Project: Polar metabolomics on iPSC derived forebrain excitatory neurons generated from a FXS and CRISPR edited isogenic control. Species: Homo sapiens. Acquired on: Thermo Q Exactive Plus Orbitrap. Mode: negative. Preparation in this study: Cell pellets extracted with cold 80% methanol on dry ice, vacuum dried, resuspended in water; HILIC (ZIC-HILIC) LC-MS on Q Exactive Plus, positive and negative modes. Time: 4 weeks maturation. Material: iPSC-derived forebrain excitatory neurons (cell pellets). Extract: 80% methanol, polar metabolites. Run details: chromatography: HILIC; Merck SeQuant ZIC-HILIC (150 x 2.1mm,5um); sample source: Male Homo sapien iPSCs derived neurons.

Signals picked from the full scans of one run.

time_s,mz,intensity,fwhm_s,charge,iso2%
81,107.031,3.9e4,6,-,-
81,111.008,3.7e4,12,-,-
82,168.077,5.5e4,35,-,-
82,136.990,4.2e4,7,-,-
85,121.028,1.8e5,9,-,-
85,152.038,4.3e4,17,-,-
88,80.010,3.7e4,13,-,-
89,127.014,5.8e4,22,-,-
89,148.014,4.6e4,23,-,-
89,174.086,4.2e4,6,-,-
89,220.101,3.8e4,30,-,-
91,241.084,2.0e5,15,-,-
91,230.068,1.3e5,6,-,-
91,164.057,8.7e4,25,-,-
91,176.093,8.0e4,20,-,-
91,201.041,7.9e4,38,-,-
91,141.020,7.0e4,17,-,-
91,99.055,5.7e4,29,-,-
91,194.056,5.4e4,7,-,-
91,245.079,5.0e4,4,-,-
91,204.052,5.0e4,7,-,-
91,105.032,4.6e4,6,-,-
91,143.070,4.4e4,10,-,-
91,228.100,4.2e4,4,-,-
91,166.098,4.0e4,9,-,-
91,167.107,3.7e4,10,-,-
91,232.120,3.6e4,7,-,-
91,112.984,3.4e4,9,-,-
91,188.939,3.3e4,6,-,-
91,254.080,3.3e4,7,-,-
91,235.083,3.1e4,4,-,-
92,197.046,4.4e4,10,-,-
92,112.003,4.2e4,15,-,-
92,103.998,4.0e4,15,-,-
92,136.990,3.6e4,6,-,-
94,106.036,9.6e4,19,-,-
94,211.081,4.3e4,7,-,-
94,219.052,4.0e4,10,-,-
95,106.048,8.9e4,33,-,-
95,109.051,6.3e4,22,-,-
95,206.068,5.7e4,20,-,-
95,123.038,5.6e4,16,-,-
95,208.062,5.3e4,20,-,-
95,103.029,5.2e4,20,-,-
95,145.059,5.1e4,7,-,-
95,188.046,4.4e4,32,-,-
95,71.012,4.3e4,26,-,-
95,163.050,4.0e4,10,-,-
95,195.052,3.4e4,9,-,-
95,165.030,3.4e4,12,-,-
97,117.020,2.5e5,19,-,-
97,106.044,9.2e4,12,-,-
97,106.036,8.7e4,6,-,-
97,197.058,7.7e4,26,-,-
97,134.059,5.9e4,6,-,-
97,84.044,5.6e4,67,-,-
97,175.025,5.2e4,20,-,-
97,211.098,5.1e4,36,-,-
97,192.041,4.2e4,15,-,-
97,205.109,4.2e4,6,-,-
97,214.092,4.0e4,10,-,-
98,152.001,8.6e4,42,-,-
98,93.019,6.1e4,17,-,-
98,175.098,5.8e4,16,-,-
98,85.039,5.0e4,17,-,-
98,162.041,4.3e4,15,-,-
98,204.052,4.1e4,12,-,-
98,160.014,3.6e4,6,-,-
100,99.925,4.5e4,13,-,-
101,153.066,5.8e4,15,-,-
101,198.041,4.6e4,9,-,-
101,178.081,4.0e4,9,-,-
101,82.048,3.8e4,10,-,-
103,92.013,6.0e4,22,-,-
103,179.093,5.0e4,16,-,-
103,108.027,4.1e4,9,-,-
103,96.019,3.7e4,6,-,-
103,107.031,3.6e4,9,-,-
103,148.014,3.2e4,6,-,-
104,170.996,1.1e5,109,-,-
104,137.939,6.9e4,48,-,-
104,117.927,6.0e4,39,-,-
104,217.109,4.3e4,6,-,-
104,95.979,3.9e4,10,-,-
104,156.066,3.3e4,6,-,-
104,90.970,3.3e4,9,-,-
104,152.038,3.3e4,6,-,-
106,157.086,5.6e4,6,-,-
107,115.039,6.1e4,48,-,-
107,174.086,6.0e4,12,-,-
107,192.066,3.3e4,6,-,-
108,117.020,2.4e5,21,-,-
108,106.036,6.7e4,12,-,-
108,186.066,4.9e4,9,-,-
110,747.520,1.7e5,9,-,-
110,166.017,5.3e4,35,-,-
110,179.093,4.3e4,6,-,-
110,417.769,9.5e4,7,2,-
110,493.500,7.2e4,9,1,-
110,337.206,5.4e4,9,-,-
